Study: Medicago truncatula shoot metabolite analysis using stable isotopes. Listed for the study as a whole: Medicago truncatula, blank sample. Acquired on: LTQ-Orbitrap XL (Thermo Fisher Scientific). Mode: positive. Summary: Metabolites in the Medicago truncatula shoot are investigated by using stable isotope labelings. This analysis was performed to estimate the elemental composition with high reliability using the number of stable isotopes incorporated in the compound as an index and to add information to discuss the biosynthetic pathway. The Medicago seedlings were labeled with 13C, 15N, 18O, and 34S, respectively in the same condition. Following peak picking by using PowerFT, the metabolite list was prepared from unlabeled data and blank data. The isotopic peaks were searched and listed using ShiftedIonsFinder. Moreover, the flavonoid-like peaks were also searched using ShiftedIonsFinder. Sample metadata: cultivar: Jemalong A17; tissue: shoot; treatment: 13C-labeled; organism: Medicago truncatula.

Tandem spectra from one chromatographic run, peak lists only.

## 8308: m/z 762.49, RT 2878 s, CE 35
277.29 (2)
589.50 (29)
621.48 (100)
712.57 (1)
730.32 (58)
744.46 (1)

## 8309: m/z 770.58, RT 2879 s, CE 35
479.78 (21)
480.48 (24)
481.36 (22)
482.51 (36)
537.66 (26)
544.54 (71)
545.55 (50)
573.56 (38)
591.11 (50)
593.57 (20)
623.33 (72)
629.39 (100)
657.42 (49)
707.21 (27)
708.69 (23)
725.30 (69)
727.46 (26)
752.68 (51)

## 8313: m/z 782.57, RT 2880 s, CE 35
486.43 (6)
487.48 (6)
488.51 (4)
502.43 (14)
520.52 (3)
543.55 (4)
544.31 (4)
545.44 (3)
553.26 (3)
598.52 (9)
599.46 (7)
614.77 (4)
615.70 (2)
641.64 (3)
721.75 (26)
722.45 (100)
723.45 (40)
737.76 (2)

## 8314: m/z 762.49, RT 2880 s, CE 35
277.23 (2)
589.45 (30)
621.49 (100)
712.51 (1)
730.28 (54)
744.41 (1)

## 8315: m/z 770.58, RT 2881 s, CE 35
313.47 (25)
423.57 (22)
509.43 (23)
514.31 (32)
537.41 (43)
544.34 (88)
545.45 (100)
576.48 (31)
591.66 (23)
598.41 (50)
623.33 (62)
629.43 (97)
657.53 (62)
685.73 (51)
725.55 (62)
743.58 (22)
752.31 (28)
752.93 (22)

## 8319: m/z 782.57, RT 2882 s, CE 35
475.32 (2)
502.54 (12)
520.42 (8)
542.17 (3)
543.65 (3)
544.46 (3)
597.60 (5)
598.49 (9)
599.46 (6)
623.82 (2)
631.13 (3)
641.44 (6)
721.56 (12)
722.39 (100)
723.38 (37)
747.64 (3)
763.95 (9)
764.91 (2)

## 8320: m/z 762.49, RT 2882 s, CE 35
277.21 (2)
589.43 (30)
603.55 (1)
621.45 (100)
712.58 (1)
730.38 (59)
744.55 (2)

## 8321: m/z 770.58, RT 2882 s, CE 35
418.66 (18)
474.40 (16)
544.41 (63)
545.47 (62)
576.17 (16)
591.48 (25)
598.71 (37)
601.61 (18)
602.85 (22)
623.49 (76)
629.58 (100)
657.29 (39)
658.79 (46)
672.79 (32)
711.71 (19)
725.26 (39)
743.41 (18)
752.70 (76)

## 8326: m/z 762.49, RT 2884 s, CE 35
277.30 (2)
589.49 (28)
603.53 (1)
621.49 (100)
730.33 (55)
744.40 (2)

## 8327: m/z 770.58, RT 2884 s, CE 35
475.39 (25)
476.80 (20)
491.32 (29)
509.44 (29)
544.46 (69)
545.41 (55)
578.35 (18)
591.41 (23)
598.72 (25)
623.19 (59)
629.36 (100)
630.10 (23)
657.42 (38)
658.56 (42)
689.40 (18)
726.86 (41)
727.59 (27)
752.61 (61)

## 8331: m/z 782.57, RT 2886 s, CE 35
385.12 (2)
459.33 (2)
488.40 (2)
489.31 (2)
502.50 (8)
520.46 (6)
524.39 (2)
544.52 (2)
545.57 (1)
576.61 (2)
598.33 (17)
599.56 (6)
614.27 (2)
669.62 (2)
721.24 (9)
722.44 (100)
723.43 (25)
764.91 (2)

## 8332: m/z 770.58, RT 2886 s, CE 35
349.21 (14)
475.43 (24)
544.45 (28)
545.48 (72)
546.44 (21)
569.63 (16)
591.49 (16)
598.46 (17)
613.53 (19)
623.06 (14)
629.55 (100)
643.69 (24)
654.91 (15)
657.30 (21)
725.54 (36)
727.40 (50)
752.89 (43)
753.72 (19)

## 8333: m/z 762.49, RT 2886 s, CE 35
277.24 (2)
589.49 (29)
621.47 (100)
712.60 (2)
730.29 (61)
744.39 (1)

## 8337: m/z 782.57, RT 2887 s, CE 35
410.46 (1)
487.42 (2)
497.47 (2)
502.41 (7)
520.55 (6)
542.45 (1)
543.57 (1)
576.75 (2)
598.50 (6)
599.53 (4)
718.44 (1)
722.36 (100)
723.53 (36)
737.64 (1)
763.46 (2)
764.26 (2)

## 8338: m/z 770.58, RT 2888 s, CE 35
303.16 (22)
474.46 (26)
491.26 (25)
544.01 (18)
544.98 (46)
545.70 (20)
573.58 (17)
576.45 (20)
591.30 (40)
598.44 (18)
622.60 (35)
623.47 (55)
629.55 (100)
685.60 (19)
707.49 (25)
725.30 (21)
727.60 (31)
752.29 (85)

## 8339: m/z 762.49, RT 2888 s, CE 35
277.21 (1)
589.51 (28)
603.47 (1)
621.48 (100)
730.32 (58)
744.12 (2)

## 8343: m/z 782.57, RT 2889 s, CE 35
385.18 (1)
479.10 (1)
487.23 (2)
488.46 (2)
489.24 (2)
502.48 (17)
520.27 (5)
525.45 (1)
546.46 (2)
548.75 (1)
576.79 (2)
598.41 (22)
599.57 (8)
613.49 (1)
641.26 (2)
721.79 (24)
722.46 (100)
723.53 (42)

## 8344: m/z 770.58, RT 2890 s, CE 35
313.31 (15)
474.26 (13)
475.45 (34)
522.99 (8)
544.83 (19)
591.81 (15)
603.02 (9)
607.70 (8)
623.68 (11)
629.46 (100)
645.55 (9)
665.32 (11)
672.69 (13)
712.52 (8)
724.66 (11)
725.49 (46)
727.56 (13)
752.62 (28)

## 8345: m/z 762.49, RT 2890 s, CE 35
277.24 (2)
589.44 (31)
603.43 (1)
621.45 (100)
730.29 (56)
744.45 (1)

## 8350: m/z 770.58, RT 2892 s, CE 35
386.12 (14)
474.50 (26)
475.72 (19)
484.71 (21)
491.30 (16)
545.51 (34)
591.49 (52)
598.32 (21)
623.46 (91)
629.53 (100)
657.44 (14)
672.55 (34)
694.55 (15)
707.34 (25)
725.29 (42)
727.27 (31)
751.53 (18)
752.72 (98)

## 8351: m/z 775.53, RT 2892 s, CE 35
497.41 (43)
519.38 (100)
520.43 (2)

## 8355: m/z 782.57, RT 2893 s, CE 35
341.28 (2)
488.46 (2)
490.56 (2)
502.42 (16)
514.02 (2)
520.37 (8)
543.55 (3)
545.80 (2)
597.45 (2)
598.53 (10)
599.43 (7)
614.69 (2)
623.45 (2)
635.43 (5)
641.57 (3)
722.44 (100)
723.38 (40)
763.97 (3)

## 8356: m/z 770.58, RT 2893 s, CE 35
349.29 (12)
474.37 (15)
475.40 (16)
519.36 (15)
544.48 (9)
545.55 (12)
573.45 (10)
576.75 (27)
591.32 (23)
605.84 (9)
623.30 (100)
629.72 (73)
657.52 (14)
689.55 (12)
727.66 (26)
752.00 (10)
752.69 (31)
753.44 (10)

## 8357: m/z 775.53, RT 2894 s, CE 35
497.40 (40)
519.35 (100)
520.49 (1)

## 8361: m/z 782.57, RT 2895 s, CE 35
487.58 (4)
502.35 (20)
520.41 (6)
524.09 (3)
543.58 (2)
569.63 (3)
576.51 (2)
597.43 (3)
598.56 (17)
599.54 (8)
635.47 (5)
641.38 (4)
684.61 (3)
721.58 (15)
722.49 (100)
723.43 (41)
764.10 (6)
764.76 (2)

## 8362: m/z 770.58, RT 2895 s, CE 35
450.94 (8)
474.46 (10)
475.37 (14)
476.22 (11)
515.17 (10)
545.41 (8)
591.42 (11)
601.77 (19)
623.33 (100)
629.47 (59)
636.47 (9)
657.34 (13)
685.54 (9)
707.42 (15)
710.60 (12)
727.53 (27)
751.79 (15)
752.46 (37)

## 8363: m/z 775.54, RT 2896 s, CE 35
497.40 (39)
519.32 (100)
520.49 (3)

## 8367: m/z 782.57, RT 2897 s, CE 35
453.81 (2)
487.21 (4)
489.43 (3)
502.44 (11)
520.25 (2)
542.69 (4)
567.46 (2)
584.44 (2)
598.72 (8)
599.52 (2)
635.44 (2)
641.41 (2)
658.76 (2)
721.66 (13)
722.42 (100)
723.42 (33)
750.45 (3)
763.62 (2)

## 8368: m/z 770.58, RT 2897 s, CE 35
313.30 (6)
337.40 (4)
349.36 (4)
475.30 (14)
476.26 (5)
493.45 (8)
544.83 (6)
576.64 (7)
591.23 (11)
598.71 (8)
623.35 (100)
629.61 (26)
685.55 (7)
725.41 (5)
727.09 (6)
727.73 (5)
736.04 (6)
752.94 (8)

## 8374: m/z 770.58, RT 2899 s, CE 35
349.36 (7)
443.63 (4)
475.51 (13)
476.31 (4)
545.59 (12)
591.61 (11)
598.64 (8)
623.38 (100)
627.68 (5)
628.52 (6)
629.66 (32)
664.64 (5)
672.89 (9)
696.26 (4)
725.30 (16)
727.57 (8)
735.68 (4)
752.65 (8)

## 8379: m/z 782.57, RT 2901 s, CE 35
459.29 (3)
487.38 (4)
502.45 (13)
520.44 (5)
525.60 (2)
529.49 (2)
543.38 (2)
566.51 (2)
598.32 (11)
599.42 (7)
641.58 (5)
684.67 (2)
700.70 (2)
705.79 (2)
722.41 (100)
723.58 (32)
749.70 (2)
764.20 (2)

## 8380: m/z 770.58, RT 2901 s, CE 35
384.74 (4)
457.55 (4)
475.28 (9)
491.32 (7)
537.45 (6)
544.56 (7)
545.39 (4)
591.38 (6)
601.64 (6)
623.38 (100)
629.49 (24)
672.77 (4)
707.39 (6)
725.37 (5)
726.75 (7)
727.50 (4)
740.69 (6)
752.81 (6)

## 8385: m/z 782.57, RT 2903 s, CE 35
325.26 (1)
405.64 (1)
502.44 (17)
520.46 (12)
576.57 (2)
597.57 (4)
598.59 (15)
599.60 (9)
614.75 (1)
641.55 (7)
666.68 (1)
684.69 (3)
719.25 (1)
721.45 (17)
722.44 (100)
723.56 (46)
763.61 (1)
764.54 (3)

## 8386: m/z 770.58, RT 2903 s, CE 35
291.38 (6)
475.61 (5)
507.75 (7)
537.04 (7)
544.49 (6)
563.49 (8)
573.66 (7)
577.40 (6)
591.31 (18)
593.09 (6)
623.44 (100)
629.48 (38)
647.33 (6)
658.71 (11)
707.61 (11)
727.45 (19)
741.46 (6)
752.67 (24)

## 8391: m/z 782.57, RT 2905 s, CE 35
247.21 (2)
379.48 (1)
502.40 (16)
520.38 (8)
524.88 (2)
543.73 (4)
576.48 (4)
598.52 (13)
599.53 (6)
641.31 (4)
675.37 (2)
683.76 (3)
718.31 (2)
721.37 (12)
722.42 (100)
723.43 (32)
738.04 (2)
764.46 (4)

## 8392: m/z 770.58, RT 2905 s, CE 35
296.53 (8)
349.48 (7)
364.20 (7)
475.38 (15)
585.35 (6)
591.41 (14)
616.81 (7)
623.29 (100)
629.52 (52)
647.51 (10)
657.41 (10)
658.49 (16)
681.63 (6)
711.62 (6)
725.94 (6)
727.46 (23)
743.49 (7)
752.63 (7)

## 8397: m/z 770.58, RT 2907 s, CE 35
463.37 (9)
475.56 (10)
491.45 (13)
514.22 (19)
544.50 (9)
591.45 (34)
604.20 (9)
623.30 (81)
627.63 (9)
629.42 (100)
658.48 (7)
685.37 (11)
709.49 (15)
711.71 (12)
725.08 (22)
725.73 (11)
727.51 (13)
752.76 (8)

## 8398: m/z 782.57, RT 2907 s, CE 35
385.47 (2)
478.54 (2)
502.48 (13)
520.43 (8)
524.76 (3)
544.75 (2)
576.62 (4)
597.54 (2)
598.56 (16)
599.54 (6)
641.50 (5)
670.51 (2)
684.72 (2)
721.32 (13)
722.43 (100)
723.47 (39)
764.03 (2)
765.45 (2)

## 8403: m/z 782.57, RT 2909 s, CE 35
428.61 (3)
443.20 (2)
502.36 (20)
520.41 (14)
590.24 (2)
597.87 (7)
598.53 (10)
599.46 (7)
613.49 (5)
614.86 (2)
641.45 (2)
720.63 (4)
721.57 (14)
722.48 (100)
723.48 (34)
736.80 (3)
764.26 (7)
764.87 (2)

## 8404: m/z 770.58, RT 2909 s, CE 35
349.43 (8)
424.39 (9)
431.69 (9)
478.57 (14)
511.48 (9)
560.48 (9)
576.41 (8)
591.52 (19)
602.65 (9)
622.74 (64)
623.43 (100)
629.14 (21)
629.82 (21)
658.33 (9)
726.54 (10)
727.55 (19)
749.98 (10)
752.55 (33)

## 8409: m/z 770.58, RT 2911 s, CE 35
468.35 (9)
507.42 (14)
559.99 (9)
573.44 (10)
591.51 (13)
595.42 (9)
602.05 (9)
623.41 (76)
629.59 (100)
640.65 (9)
645.15 (11)
672.76 (13)
693.43 (17)
711.33 (9)
725.79 (14)
727.57 (60)
752.49 (28)
753.42 (12)

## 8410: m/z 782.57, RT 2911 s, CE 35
277.30 (2)
489.35 (2)
502.51 (10)
520.41 (14)
525.21 (2)
589.44 (2)
597.32 (2)
598.59 (14)
599.57 (8)
605.21 (2)
614.14 (2)
635.28 (2)
641.64 (3)
706.29 (2)
722.44 (100)
723.52 (42)
746.52 (3)
764.62 (3)

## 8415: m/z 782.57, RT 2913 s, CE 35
313.25 (3)
385.12 (1)
488.78 (2)
502.53 (13)
520.53 (10)
524.40 (2)
525.67 (4)
542.43 (2)
576.62 (2)
577.68 (2)
597.49 (2)
598.48 (8)
599.54 (6)
641.51 (4)
645.65 (1)
722.38 (100)
723.46 (25)
736.33 (2)

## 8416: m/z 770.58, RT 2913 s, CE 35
295.45 (8)
324.21 (7)
591.46 (30)
615.65 (7)
623.34 (100)
629.50 (89)
645.57 (7)
658.58 (14)
672.86 (7)
722.48 (9)
724.55 (7)
727.75 (9)
734.91 (7)
736.20 (8)
739.35 (8)
743.70 (15)
752.61 (10)
758.39 (11)

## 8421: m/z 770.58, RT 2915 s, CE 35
237.35 (10)
287.08 (11)
323.68 (10)
475.58 (15)
509.21 (20)
538.25 (13)
541.80 (11)
573.68 (14)
576.46 (28)
591.31 (20)
598.51 (15)
623.40 (100)
629.53 (59)
658.89 (11)
694.78 (19)
725.14 (14)
727.35 (44)
752.47 (38)

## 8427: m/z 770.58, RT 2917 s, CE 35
266.44 (6)
310.91 (8)
369.17 (8)
389.35 (12)
559.40 (10)
573.49 (8)
576.51 (13)
591.50 (21)
597.95 (8)
620.60 (6)
623.41 (65)
628.53 (14)
629.59 (100)
647.53 (7)
725.47 (10)
727.34 (32)
752.57 (22)
753.55 (10)

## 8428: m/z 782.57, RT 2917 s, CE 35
378.31 (1)
385.30 (1)
451.50 (3)
502.41 (12)
520.35 (10)
596.02 (4)
597.35 (2)
598.61 (11)
599.59 (7)
635.51 (2)
641.64 (3)
683.92 (2)
701.67 (3)
721.49 (18)
722.46 (100)
723.49 (27)
763.48 (2)
764.29 (3)

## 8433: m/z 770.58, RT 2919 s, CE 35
282.43 (16)
313.36 (13)
335.51 (14)
394.89 (13)
532.50 (16)
552.56 (13)
573.88 (19)
591.13 (46)
591.82 (12)
623.44 (82)
628.94 (26)
629.63 (100)
665.45 (14)
694.00 (16)
727.36 (65)
752.42 (63)
753.25 (16)
754.03 (15)

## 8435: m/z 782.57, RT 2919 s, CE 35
384.95 (2)
441.34 (2)
489.60 (1)
499.28 (1)
502.46 (12)
520.51 (8)
542.54 (2)
576.86 (1)
598.03 (6)
598.75 (9)
599.65 (5)
641.62 (4)
683.87 (2)
721.37 (6)
722.46 (100)
723.50 (33)
763.46 (2)
764.89 (2)

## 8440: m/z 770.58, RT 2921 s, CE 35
335.43 (42)
479.39 (26)
573.58 (39)
590.88 (24)
591.68 (32)
598.55 (17)
623.34 (26)
629.24 (100)
629.91 (89)
654.70 (19)
658.64 (45)
707.32 (19)
710.60 (19)
725.42 (17)
727.51 (78)
735.55 (23)
752.52 (60)
753.58 (39)

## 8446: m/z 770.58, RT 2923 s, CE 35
266.81 (26)
313.54 (28)
335.34 (27)
440.63 (20)
499.73 (26)
514.72 (20)
568.79 (24)
591.56 (70)
598.64 (38)
623.31 (78)
629.49 (100)
647.70 (22)
694.80 (62)
707.70 (24)
724.59 (47)
727.36 (20)
752.45 (50)
753.36 (31)

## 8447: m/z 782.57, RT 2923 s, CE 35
374.85 (2)
385.26 (2)
469.43 (1)
502.44 (11)
520.51 (10)
542.56 (2)
597.66 (2)
598.54 (9)
599.52 (4)
620.60 (2)
641.33 (3)
706.63 (2)
721.34 (13)
722.45 (100)
723.58 (27)
763.46 (4)
764.53 (3)
765.25 (2)

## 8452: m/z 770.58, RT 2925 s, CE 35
359.25 (11)
421.30 (11)
422.52 (10)
434.41 (15)
439.49 (11)
442.49 (20)
491.58 (11)
551.59 (14)
616.54 (12)
623.34 (44)
629.53 (100)
658.68 (19)
685.66 (13)
711.52 (11)
727.48 (52)
729.49 (12)
752.47 (46)
753.30 (13)

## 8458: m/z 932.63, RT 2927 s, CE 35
313.46 (41)
335.48 (49)
345.33 (18)
505.79 (19)
526.91 (24)
572.26 (21)
573.53 (72)
590.86 (40)
591.54 (100)
597.32 (20)
670.09 (18)
675.70 (19)
734.75 (29)
735.39 (43)
765.65 (17)
834.52 (16)
913.65 (89)
914.79 (46)

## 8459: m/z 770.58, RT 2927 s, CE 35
313.33 (16)
407.46 (12)
530.40 (18)
531.45 (14)
576.64 (16)
591.51 (13)
598.48 (11)
601.63 (26)
623.24 (100)
629.59 (87)
658.99 (49)
673.03 (12)
701.82 (16)
713.90 (17)
727.50 (40)
750.81 (18)
752.61 (45)
753.56 (50)

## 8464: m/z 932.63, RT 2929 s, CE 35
313.47 (37)
335.65 (27)
499.06 (12)
573.50 (32)
575.35 (15)
591.23 (100)
621.29 (13)
653.48 (12)
709.52 (11)
733.75 (12)
735.01 (15)
735.61 (11)
791.89 (10)
825.17 (24)
830.40 (8)
860.69 (10)
902.98 (17)
913.84 (31)

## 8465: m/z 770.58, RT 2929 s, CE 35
272.49 (8)
306.51 (9)
328.51 (11)
335.46 (15)
387.41 (11)
491.42 (13)
515.47 (17)
564.62 (8)
591.27 (41)
601.55 (10)
623.46 (28)
629.59 (100)
685.48 (18)
695.70 (12)
707.13 (17)
727.31 (11)
752.61 (36)
753.91 (22)

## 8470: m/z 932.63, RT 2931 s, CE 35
313.36 (57)
335.57 (15)
399.29 (10)
418.38 (14)
465.19 (16)
573.36 (48)
575.84 (13)
591.28 (100)
591.93 (27)
639.31 (12)
651.79 (11)
675.40 (15)
735.36 (13)
752.14 (21)
867.89 (13)
895.46 (14)
913.80 (39)
914.76 (22)

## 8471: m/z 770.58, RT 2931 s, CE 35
287.42 (22)
313.67 (17)
339.43 (14)
498.56 (20)
515.67 (26)
532.59 (17)
558.05 (14)
591.39 (100)
614.46 (24)
623.46 (58)
629.58 (62)
642.45 (16)
645.88 (15)
711.29 (17)
727.41 (62)
734.93 (15)
739.21 (19)
752.49 (67)

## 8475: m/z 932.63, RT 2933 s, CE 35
313.38 (41)
335.21 (40)
512.68 (13)
573.59 (36)
591.50 (100)
605.45 (11)
621.05 (14)
643.54 (13)
653.59 (15)
710.52 (13)
713.72 (12)
717.07 (12)
782.79 (11)
859.69 (12)
871.56 (11)
873.00 (38)
913.77 (40)
914.77 (32)

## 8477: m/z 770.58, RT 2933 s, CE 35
277.23 (27)
479.45 (16)
505.17 (18)
576.79 (23)
580.67 (29)
616.84 (26)
623.46 (92)
629.47 (100)
684.66 (27)
685.46 (15)
707.07 (30)
711.58 (29)
716.18 (15)
726.85 (15)
728.37 (18)
743.58 (14)
752.47 (53)
753.48 (23)

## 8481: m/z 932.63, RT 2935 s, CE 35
313.52 (37)
335.40 (16)
573.58 (60)
591.37 (100)
607.33 (18)
638.87 (19)
652.11 (25)
658.66 (14)
749.41 (12)
752.56 (16)
765.60 (16)
781.28 (12)
801.47 (21)
820.20 (15)
869.53 (16)
902.90 (20)
913.64 (23)
914.41 (34)

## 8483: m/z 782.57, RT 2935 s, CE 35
309.30 (2)
352.37 (2)
372.50 (3)
502.26 (11)
520.43 (17)
540.68 (2)
541.41 (3)
543.66 (3)
575.86 (2)
598.44 (9)
599.49 (7)
641.36 (7)
678.39 (3)
721.61 (12)
722.45 (100)
723.54 (51)
763.65 (3)
764.46 (3)

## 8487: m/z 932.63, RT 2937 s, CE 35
313.36 (57)
335.37 (16)
366.75 (13)
572.59 (12)
573.46 (34)
590.65 (13)
591.28 (100)
631.60 (12)
653.76 (15)
655.56 (10)
735.55 (23)
741.51 (17)
767.79 (11)
857.41 (11)
871.88 (14)
886.99 (10)
898.55 (14)
914.64 (35)

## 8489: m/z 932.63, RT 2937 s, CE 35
313.45 (53)
423.30 (89)
515.29 (53)
591.34 (83)
639.52 (44)
655.44 (43)
657.61 (60)
687.65 (49)
702.81 (61)
717.43 (56)
746.34 (80)
787.71 (53)
800.66 (97)
835.57 (46)
845.80 (52)
887.81 (78)
914.94 (77)
915.65 (100)

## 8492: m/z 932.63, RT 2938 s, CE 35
307.26 (18)
335.29 (28)
349.25 (21)
573.32 (19)
591.26 (100)
638.66 (14)
652.92 (29)
690.53 (13)
712.88 (17)
764.61 (18)
798.96 (22)
832.04 (17)
858.88 (14)
871.94 (20)
896.82 (22)
897.43 (23)
913.59 (36)
914.67 (15)

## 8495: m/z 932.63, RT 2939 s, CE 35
317.30 (49)
335.31 (38)
573.29 (44)
574.76 (35)
583.25 (35)
591.31 (100)
592.11 (56)
637.34 (83)
641.17 (55)
699.20 (41)
709.44 (48)
719.00 (40)
811.83 (43)
815.37 (35)
855.72 (34)
902.11 (44)
914.79 (69)
915.42 (63)

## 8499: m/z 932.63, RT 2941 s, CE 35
313.55 (32)
335.05 (32)
407.75 (36)
446.92 (29)
453.64 (46)
573.61 (100)
586.37 (30)
591.40 (95)
613.50 (41)
647.82 (31)
654.34 (39)
743.87 (29)
787.35 (29)
868.70 (26)
896.80 (52)
897.44 (28)
898.86 (44)
913.57 (67)

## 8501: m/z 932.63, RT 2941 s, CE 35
314.11 (14)
317.30 (12)
411.22 (11)
433.35 (11)
477.71 (11)
497.42 (11)
535.43 (15)
573.60 (57)
591.39 (100)
592.57 (38)
677.48 (11)
735.18 (22)
743.47 (16)
761.96 (14)
874.85 (14)
896.77 (17)
898.06 (54)
914.75 (73)

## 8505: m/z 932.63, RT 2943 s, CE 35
313.49 (23)
335.44 (18)
573.43 (23)
591.36 (100)
651.87 (10)
675.79 (19)
702.58 (10)
733.63 (11)
769.50 (11)
799.88 (10)
841.37 (10)
843.70 (11)
887.99 (17)
891.47 (16)
897.66 (25)
913.82 (17)
914.65 (15)
915.47 (15)

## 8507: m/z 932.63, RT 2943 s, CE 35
313.43 (25)
539.19 (29)
591.44 (100)
592.43 (48)
615.24 (27)
655.38 (68)
682.03 (22)
728.73 (29)
752.78 (33)
817.25 (28)
873.07 (57)
873.73 (26)
885.59 (24)
889.08 (23)
891.70 (31)
898.23 (99)
914.55 (30)
915.32 (40)

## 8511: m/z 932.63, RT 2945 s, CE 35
313.46 (15)
335.17 (34)
377.50 (13)
559.27 (17)
573.42 (22)
581.25 (17)
589.66 (13)
591.36 (100)
653.75 (20)
683.47 (14)
768.50 (14)
830.02 (18)
841.80 (14)
854.47 (13)
869.29 (19)
869.90 (26)
900.65 (18)
914.65 (16)

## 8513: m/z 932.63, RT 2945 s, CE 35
357.25 (24)
404.38 (21)
573.90 (21)
574.69 (20)
591.32 (90)
592.15 (25)
639.30 (17)
643.89 (20)
653.03 (33)
655.47 (39)
731.81 (27)
741.99 (20)
860.06 (36)
865.58 (22)
898.33 (100)
909.90 (17)
914.48 (45)
915.48 (32)

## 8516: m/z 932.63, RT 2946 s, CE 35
313.56 (12)
547.83 (18)
573.33 (59)
591.38 (100)
621.56 (18)
634.54 (26)
686.88 (25)
716.46 (12)
735.49 (17)
744.07 (11)
799.86 (21)
842.05 (12)
897.29 (30)
900.34 (24)
904.56 (15)
906.60 (19)
913.61 (35)
915.65 (11)
